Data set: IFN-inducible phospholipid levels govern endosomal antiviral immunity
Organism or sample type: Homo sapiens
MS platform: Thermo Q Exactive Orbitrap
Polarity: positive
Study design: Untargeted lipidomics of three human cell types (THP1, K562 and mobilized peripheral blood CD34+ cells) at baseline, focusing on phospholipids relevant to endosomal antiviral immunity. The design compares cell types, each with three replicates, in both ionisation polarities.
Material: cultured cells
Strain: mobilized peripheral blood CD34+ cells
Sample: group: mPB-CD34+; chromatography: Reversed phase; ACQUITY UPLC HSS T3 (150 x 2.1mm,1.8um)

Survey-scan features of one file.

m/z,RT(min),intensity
157.0973,7.58,7.0e3
253.1799,7.58,6.9e3
247.0040,7.58,6.6e3
195.0878,7.58,6.5e3
226.1803,7.60,4.7e4
250.1778,7.60,4.5e4
487.4471,7.60,3.2e4
175.1482,7.60,2.4e4
173.1326,7.60,2.2e4
193.1588,7.60,2.1e4
266.1728,7.60,2.0e4
227.2118,7.60,2.0e4
191.1431,7.60,1.4e4
216.1790,7.60,1.4e4
127.1271,7.60,1.4e4
786.5936,7.60,1.1e4
208.1698,7.60,1.0e4
169.1774,7.60,1.0e4
197.2107,7.60,8.6e3
305.3034,7.60,7.6e3
155.1069,7.60,7.5e3
473.4316,7.61,7.6e4
400.3787,7.61,5.5e4
424.2822,7.61,4.5e4
271.2269,7.61,3.8e4
209.1537,7.61,3.5e4
270.2429,7.61,3.2e4
211.1694,7.61,2.1e4
249.2430,7.61,1.5e4
229.1800,7.61,1.1e4
273.1671,7.61,8.6e3
195.1381,7.61,7.9e3
127.0869,7.61,7.9e3
571.4290,7.63,5.2e4
612.5045,7.63,2.3e4
1124.8234,7.63,1.4e4
392.2877,7.63,8.2e3
422.3840,7.64,2.3e4
204.1748,7.64,7.3e3
463.4104,7.66,1.8e4
549.4158,7.67,4.2e4
131.1545,7.67,3.7e4
1080.7976,7.67,1.7e4
305.1573,7.67,1.3e4
600.4678,7.67,7.6e3
235.2222,7.69,9.1e3
265.2758,7.69,8.6e3
306.2040,7.69,7.7e3
341.3051,7.70,8.7e3
183.1937,7.70,7.4e3
283.2266,7.70,7.0e3
568.4785,7.72,2.4e4
184.8890,7.72,8.6e3
363.2530,7.73,4.9e4
527.4033,7.73,4.5e4
132.1334,7.73,3.2e4
385.2348,7.73,1.5e4
644.9319,7.73,1.2e4
169.1338,7.73,1.1e4
612.9840,7.73,1.0e4
421.3059,7.73,9.2e3
150.1278,7.73,8.2e3
855.5855,7.73,6.8e3
411.3216,7.73,6.7e3
698.5412,7.75,1.2e4
496.9002,7.75,1.1e4
304.8999,7.75,6.9e3
132.1334,7.76,3.3e4
410.3739,7.76,7.9e3
505.3896,7.78,3.1e4
419.3841,7.78,1.3e4
256.2271,7.78,1.0e4
447.3465,7.78,7.1e3
199.1694,7.78,7.1e3
992.7458,7.79,2.6e4
272.2219,7.79,8.1e3
258.1378,7.79,7.9e3
524.4521,7.81,1.9e4
133.1443,7.81,1.4e4
407.3133,7.81,1.4e4
169.1772,7.81,1.1e4
183.1938,7.81,8.2e3
289.9316,7.81,7.5e3
203.0340,7.81,7.3e3
211.1937,7.81,6.6e3
385.3314,7.82,1.8e4
493.3490,7.82,9.6e3
427.3787,7.82,8.6e3
179.1755,7.82,7.7e3
352.3211,7.82,6.8e3
244.1909,7.84,1.2e5
473.4315,7.84,6.8e4
250.1778,7.84,5.8e4
226.1802,7.84,4.3e4
271.2269,7.84,3.8e4
424.2820,7.84,3.7e4
487.4469,7.84,3.3e4
209.1537,7.84,3.1e4
948.7188,7.84,2.8e4
266.1728,7.84,2.8e4
